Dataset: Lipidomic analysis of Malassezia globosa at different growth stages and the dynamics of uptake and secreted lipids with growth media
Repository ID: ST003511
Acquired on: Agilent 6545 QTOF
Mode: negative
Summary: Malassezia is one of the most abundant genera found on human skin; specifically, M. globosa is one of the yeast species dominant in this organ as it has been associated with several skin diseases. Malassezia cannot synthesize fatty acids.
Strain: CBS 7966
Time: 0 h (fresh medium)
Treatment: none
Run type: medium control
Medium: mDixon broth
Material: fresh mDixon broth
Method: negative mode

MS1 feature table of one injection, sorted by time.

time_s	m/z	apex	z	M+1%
873	1078.250	2.4e3	-	-
873	239.060	1.7e3	-	-
874	105.017	1.7e3	-	-
874	1167.264	1.6e3	1	83
874	1009.260	1.1e3	-	-
874	165.041	1.4e3	-	-
874	134.865	1.7e3	-	-
875	103.002	2.7e3	-	-
875	247.026	1.4e3	-	-
876	160.009	1.2e3	-	-
877	116.929	1.1e3	-	-
878	220.013	1.1e3	-	-
878	218.052	1.1e3	-	-
879	177.017	1.2e3	-	-
879	1033.259	1.4e3	-	-
879	1035.257	1.1e3	1	75
880	219.029	1.4e3	-	-
880	176.020	1.3e3	-	-
881	1049.199	1.3e3	1	63
882	193.011	1.2e3	-	-
883	176.020	1.5e3	-	-
883	192.015	1.2e3	-	-
885	172.830	1.8e3	-	-
885	132.013	1.9e3	-	-
885	201.057	1.1e3	-	-
887	116.025	1.2e3	-	-
887	230.014	1.1e3	-	-
887	219.049	1.8e3	-	-
887	159.031	1.3e3	-	-
888	189.021	1.1e3	-	-
890	156.014	1.4e3	-	-
890	173.010	1.3e3	-	-
891	162.008	1.1e3	-	-
892	1029.191	1.6e3	1	84
892	965.195	1.2e3	-	-
892	877.145	2.7e3	1	66
892	1029.198	1.2e3	-	-
893	876.147	2.9e3	-	-
893	128.999	1.3e3	-	-
893	875.147	3.1e3	-	-
893	1028.191	1.4e3	-	-
893	967.196	1.1e3	-	-
894	102.005	1.0e3	-	-
896	231.013	1.0e3	-	-
898	109.041	1.1e3	-	-
899	232.013	2.8e3	-	-
900	177.002	1.5e3	-	-
901	593.125	1.8e3	-	-
904	177.016	1.2e3	-	-
904	1028.162	1.3e3	-	-
905	174.025	1.3e3	-	-
905	218.928	2.0e3	-	-
906	265.149	1.1e3	-	-
906	149.004	2.0e3	-	-
907	146.012	2.2e3	-	-
907	176.006	1.3e3	-	-
907	220.027	1.1e3	-	-
907	103.002	2.4e3	-	-
907	185.010	1.1e3	-	-
907	451.294	1.8e3	-	-
908	187.004	2.8e3	-	-
908	558.332	1.6e3	-	-
908	337.207	1.2e3	-	-
908	1175.779	1.1e3	-	-
908	428.307	1.1e3	-	-
908	186.007	2.3e3	-	-
908	112.007	1.6e3	-	-
908	990.234	1.3e3	-	-
908	231.013	1.2e3	-	-
909	415.322	1.5e3	-	-
909	1085.130	1.5e3	1	99
909	471.382	1.3e3	-	-
909	160.009	1.2e3	-	-
909	565.380	1.1e3	-	-
909	530.321	2.6e3	-	-
910	233.009	3.2e3	-	-
910	339.201	3.0e3	-	-
910	335.012	1.4e3	-	-
910	443.350	1.2e3	-	-
910	161.005	1.2e3	-	-
910	325.185	3.1e3	-	-
910	532.320	1.5e3	-	-
910	159.021	1.1e3	-	-
911	293.179	1.9e3	-	-
911	156.014	1.6e3	-	-
911	416.326	1.3e3	-	-
911	729.618	1.5e3	-	-
911	487.352	1.4e3	-	-
911	562.494	2.6e3	1	28
911	248.025	1.9e3	-	-
911	201.055	1.2e3	-	-
912	247.024	1.5e3	-	-
912	234.026	1.5e3	-	-
912	1177.178	1.2e3	1	58
912	218.031	1.6e3	-	-
912	172.830	1.2e3	-	-
912	339.328	1.1e3	-	-
913	128.999	1.3e3	-	-
913	174.007	3.2e3	-	-
913	148.007	1.7e3	-	-
